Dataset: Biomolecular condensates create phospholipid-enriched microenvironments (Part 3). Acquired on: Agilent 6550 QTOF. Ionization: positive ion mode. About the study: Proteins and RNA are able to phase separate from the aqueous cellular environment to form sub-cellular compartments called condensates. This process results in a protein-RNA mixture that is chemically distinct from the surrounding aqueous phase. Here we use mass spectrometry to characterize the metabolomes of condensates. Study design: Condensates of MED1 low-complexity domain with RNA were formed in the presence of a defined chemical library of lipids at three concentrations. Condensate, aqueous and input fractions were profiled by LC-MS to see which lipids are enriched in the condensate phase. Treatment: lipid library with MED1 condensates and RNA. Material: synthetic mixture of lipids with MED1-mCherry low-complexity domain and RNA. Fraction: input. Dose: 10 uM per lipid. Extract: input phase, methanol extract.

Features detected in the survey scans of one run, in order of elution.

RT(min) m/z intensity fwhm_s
7.51 236.096 3.8e4 36
7.56 667.480 3.5e4 11
7.58 143.118 1.6e4 28
7.59 372.078 1.5e4 19
7.64 692.407 2.9e4 10
7.76 427.388 1.6e4 7
7.79 222.148 1.3e4 66
7.82 689.493 2.8e4 10
7.82 224.124 2.0e4 10
7.86 155.081 1.3e4 9
7.87 176.093 2.9e4 11
7.89 272.080 2.1e4 9
7.89 259.131 1.7e4 7
7.89 323.135 1.4e4 12
7.89 270.157 1.3e4 6
7.91 629.153 3.3e4 60
7.91 275.111 2.1e4 10
7.91 253.133 1.5e4 11
7.91 307.201 1.3e4 86
7.91 371.289 1.0e4 5
7.92 250.144 1.0e4 73
7.92 299.258 9.9e3 5
7.94 102.091 1.6e4 61
7.96 265.068 1.7e4 9
7.97 331.054 2.1e4 61
7.97 943.225 1.7e4 43
7.97 224.165 1.2e4 11
7.97 196.170 9.9e3 10
8.02 736.433 1.9e4 10
8.02 208.047 1.3e4 28
8.04 89.070 1.6e4 95
8.04 403.085 1.0e4 7
8.05 350.058 1.3e4 77
8.05 393.057 1.1e4 22
8.05 297.241 1.1e4 76
8.07 711.506 2.0e4 11
8.09 130.050 3.5e4 18
8.09 227.200 1.9e4 116
8.09 372.078 1.2e4 30
8.11 230.064 2.9e4 19
8.11 226.189 1.6e4 52
8.12 144.066 1.4e4 19
8.14 102.055 3.3e4 19
8.15 132.102 2.9e4 10
8.15 362.059 1.6e4 25
8.15 424.270 1.3e4 5
8.17 338.234 8.9e3 15
8.19 747.535 2.9e4 13
8.22 168.102 1.2e4 74
8.24 355.295 1.1e4 30
8.24 354.285 7.9e3 9
8.25 269.211 1.4e4 90
8.27 240.232 1.3e4 7
8.30 324.216 8.4e3 6
8.32 347.183 3.4e4 28
8.32 309.206 1.1e4 76
8.32 764.136 9.4e3 10
8.34 177.087 4.0e4 33
8.34 319.137 2.3e4 9
8.34 121.051 2.0e4 103
8.34 332.184 1.9e4 27
8.34 314.182 1.7e4 12
8.34 241.182 1.2e4 85
8.34 153.064 9.7e3 10
8.34 337.063 9.7e3 22
8.34 359.184 8.1e3 5
8.35 425.289 1.3e4 41
8.35 415.212 1.2e4 92
8.35 733.519 1.2e4 9
8.35 376.211 8.5e3 4
8.37 271.197 9.8e3 19
8.37 259.197 9.4e3 25
8.37 413.280 8.0e3 8
8.39 790.632 2.5e4 14
8.39 214.033 1.8e4 7
8.39 780.459 1.1e4 9
8.39 313.198 1.1e4 21
8.39 309.176 9.1e3 20
8.40 391.019 2.8e4 31
8.40 273.208 7.2e3 6
8.42 192.051 3.2e4 11
8.42 249.108 3.0e4 23
8.42 149.060 1.3e4 93
8.44 146.045 1.1e4 12
8.45 188.091 1.2e4 61
8.47 769.548 2.0e4 13
8.47 239.163 1.3e4 49
8.48 227.163 1.5e4 93
8.48 308.280 8.6e3 48
8.48 354.285 8.0e3 53
8.50 420.332 1.9e4 133
8.50 252.240 1.9e4 106
8.50 267.159 1.3e4 88
8.50 190.106 1.2e4 10
8.50 276.192 9.4e3 23
8.50 215.128 9.3e3 66
8.50 854.519 8.9e3 9
8.50 229.145 7.4e3 51
8.52 208.120 4.1e4 12
8.52 162.077 1.2e4 15
